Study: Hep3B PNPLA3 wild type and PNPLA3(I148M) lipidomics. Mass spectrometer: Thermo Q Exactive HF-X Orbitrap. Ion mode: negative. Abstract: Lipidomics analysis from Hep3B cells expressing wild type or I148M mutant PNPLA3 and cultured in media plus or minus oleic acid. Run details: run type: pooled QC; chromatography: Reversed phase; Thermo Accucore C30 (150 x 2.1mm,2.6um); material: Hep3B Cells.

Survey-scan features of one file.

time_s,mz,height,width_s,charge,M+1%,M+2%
868,962.5661,2.6e5,27,1,50,-
868,1449.8438,1.3e5,6,-,-,-
868,916.5702,1.2e5,21,-,-,-
868,889.5778,1.1e5,8,-,-,-
868,870.6215,1.0e5,12,-,-,-
868,824.5819,7.0e4,13,-,-,-
869,777.5512,1.2e5,37,-,-,-
870,1335.8526,1.0e5,9,1,66,-
870,806.6268,5.4e4,8,-,-,-
871,799.6081,1.7e5,16,-,-,-
871,832.6825,1.6e5,19,-,-,-
871,1096.8568,1.5e5,18,-,-,-
871,946.5868,9.1e4,26,-,-,-
871,832.1814,7.9e4,12,-,-,-
872,1148.7672,1.1e5,7,-,-,-
872,756.5772,9.1e4,6,-,-,-
872,1262.7594,8.9e4,7,1,66,-
872,832.4890,6.8e4,10,-,-,-
872,964.5727,4.4e4,16,-,-,-
873,968.5825,3.5e5,21,1,57,18
873,890.5938,2.0e5,10,1,52,-
873,1030.5533,1.3e5,17,-,-,-
873,611.5636,9.1e4,18,-,-,-
873,791.6031,7.3e4,11,-,-,-
873,626.5483,4.1e4,8,-,-,-
874,688.5892,1.9e5,8,1,45,-
874,1037.5743,9.2e4,19,-,-,-
874,760.5143,5.3e4,16,-,-,-
875,678.5487,2.4e5,18,1,25,-
875,757.5796,5.8e4,3,-,-,-
876,732.5554,1.3e5,19,-,-,-
876,764.5596,1.3e5,9,1,57,-
876,942.5705,6.5e4,19,-,-,-
876,995.6008,6.3e4,13,-,-,-
876,715.6126,5.6e4,36,-,-,-
876,776.6026,5.2e4,8,-,-,-
876,840.5710,4.8e4,14,-,-,-
876,1453.8963,4.1e4,6,-,-,-
876,1618.2559,4.0e4,11,-,-,-
877,1036.5700,1.2e5,21,-,-,-
877,811.5342,4.7e4,28,-,-,-
877,645.1497,4.4e4,11,-,-,-
878,852.6580,1.2e5,7,-,-,-
878,778.6380,9.2e4,14,-,-,-
878,892.6058,8.9e4,14,1,85,-
878,708.6156,6.4e4,6,-,-,-
878,803.5644,6.1e4,14,-,-,-
878,966.6233,4.3e4,15,-,-,-
879,1164.7634,1.6e5,7,1,64,31
879,650.5737,7.2e4,4,1,42,-
879,718.5629,4.3e4,4,-,-,-
880,862.5591,2.5e5,9,1,54,-
880,673.4817,1.2e5,76,-,-,-
880,214.4918,9.6e4,8,-,-,-
880,930.5464,9.4e4,8,1,52,-
880,894.6287,8.1e4,9,1,63,-
881,897.6320,2.8e5,17,1,54,20
881,769.6226,1.8e5,13,1,42,-
881,864.5723,1.3e5,13,1,52,-
881,736.5801,9.4e4,15,-,-,-
881,647.4657,6.1e4,26,-,-,-
881,1508.9200,5.3e4,4,1,66,-
881,315.0750,5.2e4,7,-,-,-
882,776.5453,1.6e5,74,-,-,-
882,883.6270,1.4e5,15,-,-,-
882,1423.8303,1.4e5,7,1,83,39
882,224.0271,1.3e5,7,-,-,-
882,1338.3166,7.2e4,7,1,96,95
882,241.0563,7.0e4,6,-,-,-
882,1397.8506,6.0e4,7,1,93,-
882,668.5844,4.6e4,9,-,-,-
882,1166.5269,4.1e4,14,-,-,-
883,965.6199,9.4e4,15,-,-,-
883,1104.5573,6.7e4,15,-,-,-
883,1309.8362,6.1e4,12,1,89,-
883,943.6278,4.4e4,6,-,-,-
883,209.0667,4.0e4,6,-,-,-
884,313.0785,3.8e5,7,1,20,-
884,225.0249,1.0e5,7,-,-,-
884,297.0471,9.8e4,8,-,-,-
884,240.0589,7.9e4,7,-,-,-
884,770.6317,6.0e4,8,-,-,-
884,959.6028,4.9e4,17,-,-,-
884,1033.6075,4.2e4,14,-,-,-
884,884.6385,3.6e5,23,1,48,-
884,1032.7212,3.2e5,10,1,59,-
884,1249.8159,1.2e5,8,1,112,35
884,1168.7576,1.1e5,9,1,72,-
884,666.5101,6.6e4,34,-,-,-
884,699.4971,6.4e4,35,-,-,-
884,872.5649,6.2e4,66,-,-,-
884,1313.2973,5.3e4,6,1,75,72
884,834.5287,4.9e4,18,-,-,-
885,882.6239,2.3e5,18,-,-,-
885,624.5576,1.8e5,10,1,54,-
885,829.6041,8.3e4,18,-,-,-
886,692.5452,1.5e5,11,1,46,15
886,612.5577,9.8e4,6,1,45,-
886,876.6251,7.5e4,9,1,70,40
886,680.5456,7.2e4,5,1,53,-
